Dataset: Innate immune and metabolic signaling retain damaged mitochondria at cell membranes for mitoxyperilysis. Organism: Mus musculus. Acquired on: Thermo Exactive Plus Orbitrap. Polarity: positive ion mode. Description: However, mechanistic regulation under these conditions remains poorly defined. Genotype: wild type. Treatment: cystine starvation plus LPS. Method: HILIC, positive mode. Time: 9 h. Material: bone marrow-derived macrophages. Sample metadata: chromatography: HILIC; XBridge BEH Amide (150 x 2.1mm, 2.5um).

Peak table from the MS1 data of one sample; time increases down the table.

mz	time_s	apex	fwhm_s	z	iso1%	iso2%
366.1382	1301	4.0e5	35	1	15	-
115.1229	1301	2.6e5	17	-	-	-
142.0262	1306	1.0e6	117	-	-	-
203.2227	1306	5.9e5	17	1	12	-
382.1808	1306	4.0e5	10	-	-	-
272.0167	1308	5.4e5	71	-	-	-
418.1977	1311	3.4e5	10	-	-	-
301.1860	1311	2.8e5	12	-	-	-
204.0863	1313	6.3e5	10	1	7	-
138.0548	1313	4.6e5	12	-	-	-
170.0922	1313	4.2e5	49	-	-	-
516.1852	1313	3.2e5	10	-	-	-
108.0555	1313	2.9e5	66	-	-	-
111.0551	1313	2.4e5	69	-	-	-
60.0445	1316	2.5e6	175	-	-	-
143.1177	1316	2.0e5	110	-	-	-
870.3042	1316	1.9e5	7	-	-	-
544.2341	1318	6.6e5	10	-	-	-
461.7138	1318	4.8e5	7	-	-	-
170.1285	1318	3.7e5	112	-	-	-
98.0711	1318	1.9e5	27	-	-	-
320.0777	1321	1.4e6	17	1	10	4
250.0928	1321	1.1e6	27	1	11	-
298.0959	1321	8.2e5	22	1	12	5
272.1709	1321	6.1e5	12	-	-	-
136.0616	1321	5.5e5	100	-	-	-
396.1965	1321	5.0e5	10	-	-	-
400.1411	1321	2.7e5	30	-	-	-
274.0122	1321	2.1e5	74	-	-	-
418.1784	1321	2.1e5	10	-	-	-
354.1219	1323	3.9e5	37	1	14	-
370.1167	1323	2.2e5	39	1	11	-
244.1649	1326	8.5e5	12	-	-	-
846.2620	1328	2.7e5	10	-	-	-
769.1476	1328	2.0e5	10	-	-	-
491.1837	1331	9.3e5	12	-	-	-
469.2017	1331	5.3e5	10	-	-	-
309.1646	1331	3.6e5	32	1	14	-
478.7844	1331	2.8e5	15	2	57	-
629.8024	1333	4.5e5	10	2	49	-
301.1683	1333	2.3e5	12	-	-	-
205.1543	1333	2.3e5	32	-	-	-
581.1757	1335	4.8e5	7	-	-	-
282.1779	1335	3.3e5	10	-	-	-
558.2489	1335	2.6e5	10	-	-	-
164.9297	1338	8.1e5	30	-	-	-
186.9117	1338	2.5e5	30	-	-	-
357.2484	1340	1.3e6	12	1	17	-
179.1282	1340	2.7e5	10	-	-	-
262.9061	1340	2.5e5	29	-	-	-
274.2117	1340	2.1e5	15	-	-	-
72.0807	1348	1.2e6	12	-	-	-
369.2483	1348	7.6e5	12	1	21	-
183.1101	1348	6.6e5	10	-	-	-
189.1343	1350	1.9e6	19	1	8	2
70.0651	1350	1.4e6	7	-	-	-
133.0969	1350	8.3e5	26	1	6	-
263.1341	1350	1.8e5	12	-	-	-
148.1159	1352	2.5e6	21	1	7	-
191.0763	1352	2.3e6	21	1	7	-
129.1020	1352	1.3e6	21	1	7	51
357.1214	1352	4.7e5	26	1	15	-
289.0525	1352	3.8e5	21	-	-	-
359.1628	1352	3.8e5	17	-	-	-
311.0344	1352	3.6e5	21	-	-	-
115.0864	1352	2.5e5	24	-	-	-
157.1079	1352	2.4e5	12	-	-	-
144.1129	1352	2.2e5	21	-	-	-
479.1218	1352	1.9e5	21	-	-	-
102.0912	1355	1.6e6	24	1	6	-
99.0915	1355	1.4e6	21	1	6	-
116.0704	1355	1.2e6	29	-	-	-
175.1432	1355	1.2e6	17	1	9	-
128.0704	1355	5.4e5	29	-	-	-
258.1917	1355	5.3e5	17	1	14	-
175.0570	1355	2.9e5	12	-	-	-
176.1157	1357	2.4e6	29	1	6	-
158.0922	1357	2.0e6	29	1	7	-
349.2293	1357	9.7e5	21	1	14	-
537.6601	1357	5.9e5	7	-	-	-
157.1081	1357	3.3e5	22	-	-	-
100.0755	1357	1.9e5	36	-	-	-
292.6356	1357	1.8e5	10	-	-	-
112.0867	1360	1.9e6	26	1	6	-
309.1644	1360	5.0e5	26	1	15	-
129.1133	1360	3.7e5	24	-	-	-
148.1078	1360	3.2e5	29	-	-	-
175.1794	1360	2.8e5	21	-	-	-
164.0080	1360	2.4e5	112	-	-	-
125.0820	1360	2.4e5	29	-	-	-
400.6567	1360	2.3e5	24	-	-	-
367.1810	1362	6.1e5	29	-	-	-
219.0823	1362	4.7e5	24	1	11	-
146.0922	1362	3.9e5	34	-	-	-
371.2112	1362	3.6e5	19	1	13	-
179.0898	1362	3.6e5	29	-	-	-
145.1082	1362	3.0e5	31	-	-	-
317.0584	1362	2.6e5	19	-	-	-
128.0816	1362	2.2e5	26	-	-	-
175.0585	1364	2.0e5	19	-	-	-
476.2765	1367	4.7e5	17	2	39	-
252.1622	1367	1.9e5	10	-	-	-
163.1077	1372	3.7e5	17	-	-	-
369.1231	1372	3.5e5	14	-	-	-
467.1000	1372	2.8e5	17	-	-	-
262.1276	1374	1.1e6	14	1	13	-
260.1120	1374	4.2e5	14	1	12	-
509.1942	1376	7.6e5	12	1	21	-
146.1650	1376	2.7e5	147	-	-	-
298.1863	1384	3.7e5	17	-	-	-
128.9533	1391	6.2e5	98	-	-	-
297.2777	1396	1.8e6	10	1	21	-
179.0924	1396	8.0e5	15	-	-	-
269.2466	1396	4.7e5	10	-	-	-
135.0792	1396	3.5e5	12	-	-	-
167.0925	1396	2.3e5	15	-	-	-
98.0711	1396	2.3e5	71	-	-	-
155.9740	1403	1.3e6	15	1	4	-
173.9846	1403	5.2e5	15	-	-	-
199.0009	1403	4.9e5	171	-	-	-
154.9772	1403	3.9e5	164	-	-	-
262.9061	1411	3.0e5	160	-	-	-
164.9297	1416	6.7e5	164	-	-	-
85.0759	1430	2.0e6	711	-	-	-
126.1024	1430	4.6e5	179	-	-	-
128.1180	1430	3.6e5	71	-	-	-
101.0708	1440	1.0e6	704	-	-	-
157.9745	1440	8.8e5	225	-	-	-
175.9850	1443	6.3e5	206	-	-	-
159.9699	1443	3.3e5	191	-	-	-
177.9804	1445	2.4e5	199	-	-	-
172.9877	1445	1.9e5	140	-	-	-
83.0602	1447	6.6e5	866	-	-	-
131.1177	1470	7.8e5	10	-	-	-
187.1325	1470	2.2e5	1179	-	-	-
61.0285	1489	2.5e5	12	-	-	-
229.0497	1536	2.2e5	255	-	-	-
263.1454	1578	2.4e5	88	-	-	-
685.2789	1580	2.2e6	81	1	27	4
344.1414	1582	4.4e5	73	-	-	-
176.0914	1585	2.7e5	81	-	-	-
707.2611	1585	2.6e5	88	1	31	-
208.9904	1617	5.0e5	223	-	-	-
86.0599	1619	1.9e5	1143	-	-	-
161.0239	1622	6.6e5	226	-	-	-
89.1072	1695	7.2e5	96	-	-	-
72.0807	1698	2.2e6	101	1	5	-
126.0217	1752	9.0e5	231	1	5	-
125.0275	1752	2.6e5	211	-	-	-
179.0398	1754	4.4e5	226	-	-	-
161.0293	1757	2.0e6	258	-	-	-
202.0557	1759	7.6e5	248	-	-	-
185.0460	1759	4.0e5	223	-	-	-
71.0290	1761	2.1e5	186	-	-	-
165.0506	1764	1.8e6	216	-	-	-
143.0356	1764	1.4e6	243	1	10	-
82.9975	1764	2.7e5	223	-	-	-
143.0188	1766	9.3e5	228	-	-	-
284.0456	1766	3.4e5	152	1	28	28
101.0082	1769	1.1e6	236	1	14	15
82.5370	1769	3.9e5	211	-	-	-
163.0269	1769	2.9e5	233	-	-	-
245.1227	1769	2.4e5	201	-	-	-
119.0188	1771	9.9e5	265	-	-	-
183.0612	1774	9.8e5	228	-	-	-
167.0482	1776	2.7e5	196	-	-	-
166.0514	1781	2.4e5	201	-	-	-
201.0717	1786	1.1e6	245	-	-	-
162.0429	1786	6.1e5	233	-	-	-
162.0301	1796	2.6e5	245	-	-	-
263.1454	1808	1.0e6	140	-	-	-
140.0017	2075	1.1e6	581	-	-	-
98.9752	2102	1.6e6	633	-	-	-
176.0227	2105	4.1e5	623	-	-	-
158.0123	2112	2.0e6	643	-	-	-
116.9857	2112	4.9e5	618	-	-	-
200.0227	2139	2.8e5	564	-	-	-
158.9963	2154	5.0e5	535	-	-	-
119.0187	2205	2.0e5	34	-	-	-
227.1789	2210	2.1e5	1104	-	-	-
118.0497	2215	1.9e5	1072	-	-	-
177.0068	2230	3.7e5	621	-	-	-
102.0548	2249	1.6e6	1097	-	-	-
223.1112	2252	2.3e5	1106	-	-	-
273.2204	2254	2.2e5	1158	-	-	-
312.2886	2291	6.5e5	1082	-	-	-
231.1737	2303	2.6e5	1155	-	-	-
295.2621	2316	2.4e5	1079	-	-	-
288.2887	2323	1.3e6	707	1	19	-
265.2517	2326	2.7e5	966	-	-	-
241.1944	2326	1.8e5	1131	-	-	-
101.0596	2367	2.3e5	1087	-	-	-
113.0595	2367	2.1e5	1107	-	-	-
161.0239	2397	8.0e5	589	-	-	-
143.1065	2411	1.9e5	1099	-	-	-
315.3075	2441	8.3e5	1035	1	10	-
62.0487	2441	2.6e5	780	-	-	-
151.0235	2453	2.5e5	675	-	-	-
286.2731	2468	5.5e5	962	-	-	-
269.2466	2480	8.1e5	709	-	-	-
119.0854	2480	4.3e5	1075	-	-	-
104.0704	2490	2.5e5	780	-	-	-
133.0606	2493	2.9e5	675	-	-	-
96.9950	2498	3.2e5	604	-	-	-
208.9904	2500	5.1e5	444	-	-	-
168.9980	2502	9.1e5	684	-	-	-
61.0416	2502	2.8e5	979	-	-	-
118.0861	2505	2.3e6	1194	-	-	-
74.0599	2507	1.8e6	1102	1	4	-
145.0970	2507	6.2e5	1092	-	-	-
76.0392	2507	2.9e5	84	-	-	-
87.0916	2510	2.2e6	25	1	4	-
165.0543	2510	1.8e6	15	-	-	-
161.0959	2510	1.4e6	10	-	-	-
119.0814	2510	9.9e5	34	1	5	-
103.0864	2510	7.3e5	32	1	5	-
75.0552	2510	6.6e5	84	-	-	-
123.0439	2510	6.0e5	12	-	-	-
203.1063	2510	5.3e5	12	-	-	-
137.0596	2510	4.5e5	10	-	-	-
208.1903	2510	3.5e5	1138	1	13	-
117.0657	2510	2.0e5	34	-	-	-
239.1271	2510	2.0e5	7	-	-	-
101.0708	2512	1.6e6	20	1	4	-
83.0602	2512	1.5e6	17	1	4	-
126.1024	2512	8.5e5	15	-	-	-
128.1180	2512	6.2e5	15	-	-	-
142.0973	2512	2.5e5	15	-	-	-
114.0660	2512	1.9e5	54	-	-	-
89.0708	2515	5.9e5	20	-	-	-
87.0552	2515	2.8e5	20	-	-	-
167.0367	2515	2.4e5	15	-	-	-
140.0817	2515	2.4e5	15	-	-	-
98.0711	2515	2.2e5	17	-	-	-
189.0575	2517	1.5e6	17	1	7	-
165.0211	2517	1.5e6	17	-	-	-
191.0731	2517	3.7e5	15	-	-	-
229.0497	2517	3.3e5	17	-	-	-
194.1173	2517	3.2e5	12	-	-	-
147.0106	2517	3.2e5	17	-	-	-
422.1940	2517	2.3e5	12	-	-	-
255.2311	2517	1.9e5	10	-	-	-
225.0339	2517	1.9e5	15	-	-	-
251.1846	2520	3.8e5	10	-	-	-
123.0803	2522	6.9e5	12	-	-	-
100.1119	2522	3.9e5	12	-	-	-
115.0752	2522	3.5e5	12	-	-	-
201.1595	2522	2.9e5	10	-	-	-
125.0959	2522	2.6e5	707	-	-	-
111.0803	2522	2.5e5	15	-	-	-
155.1064	2522	2.3e5	616	-	-	-
97.0647	2522	2.1e5	20	-	-	-
169.0856	2522	2.0e5	20	-	-	-
137.0960	2522	1.9e5	12	-	-	-
141.0908	2522	1.9e5	1116	-	-	-
153.0908	2522	1.8e5	17	-	-	-
399.2492	2525	1.4e6	10	1	18	-
276.1949	2525	9.9e5	12	1	15	-
171.1377	2525	2.7e5	10	-	-	-
109.1010	2525	2.7e5	1116	-	-	-
121.1010	2525	2.1e5	15	-	-	-
195.1377	2525	2.1e5	10	-	-	-
227.1999	2525	1.9e5	12	-	-	-
217.1066	2525	1.9e5	10	-	-	-
127.1116	2525	1.9e5	1114	-	-	-
181.1220	2525	1.8e5	15	-	-	-
199.1689	2527	8.6e5	15	1	12	-
149.0595	2527	7.2e5	12	-	-	-
111.1167	2527	5.8e5	15	-	-	-
163.0753	2527	4.0e5	10	-	-	-
291.2519	2527	3.9e5	10	-	-	-
336.3096	2527	3.7e5	10	-	-	-
388.3156	2527	3.6e5	10	-	-	-
247.2260	2527	3.1e5	10	-	-	-
330.2626	2527	2.6e5	10	-	-	-
304.2471	2527	2.6e5	12	-	-	-
292.1897	2527	2.6e5	10	-	-	-
308.2784	2527	2.6e5	10	-	-	-
457.3026	2527	2.2e5	10	-	-	-
350.3252	2527	2.1e5	12	-	-	-
228.1952	2527	2.0e5	10	-	-	-
149.0232	2529	2.4e6	12	1	8	-
279.1582	2529	9.7e5	12	1	16	-
114.0912	2529	7.6e5	22	1	5	-
158.1538	2529	5.8e5	12	-	-	-
208.1692	2529	3.3e5	12	-	-	-
205.0855	2529	3.1e5	10	-	-	-
324.2157	2529	2.6e5	10	-	-	-
209.1644	2529	2.4e5	10	-	-	-
290.2680	2532	7.9e5	12	1	15	-
288.2523	2532	3.3e5	12	-	-	-
113.1071	2532	2.8e5	42	-	-	-
262.2368	2532	2.5e5	10	-	-	-
279.0924	2534	2.1e5	7	-	-	-
239.0809	2539	2.3e5	10	-	-	-
147.0914	2544	3.1e5	10	-	-	-
125.1072	2549	1.2e6	22	1	8	-
238.1907	2564	5.1e5	15	1	14	-
210.1596	2567	3.8e5	27	1	12	-
170.1285	2569	1.4e6	139	-	-	-
123.0789	2572	1.9e5	12	-	-	-
209.2008	2577	5.5e5	12	1	13	-
195.1853	2582	1.5e6	15	1	13	-
181.1696	2587	1.6e6	15	1	12	-
274.2732	2589	1.8e6	22	1	17	-
111.0915	2591	1.1e6	164	-	-	-
266.2218	2596	3.1e5	15	1	15	-
153.1384	2599	2.3e6	20	1	10	-
246.2420	2599	8.5e5	17	1	14	-
123.0789	2604	2.1e5	17	-	-	-
242.2835	2609	9.3e5	15	1	16	-
218.2109	2616	4.3e5	17	1	10	-
284.3302	2616	2.7e5	55	1	24	-
181.1696	2631	3.9e5	20	1	11	-
167.1539	2649	7.4e5	32	1	9	-
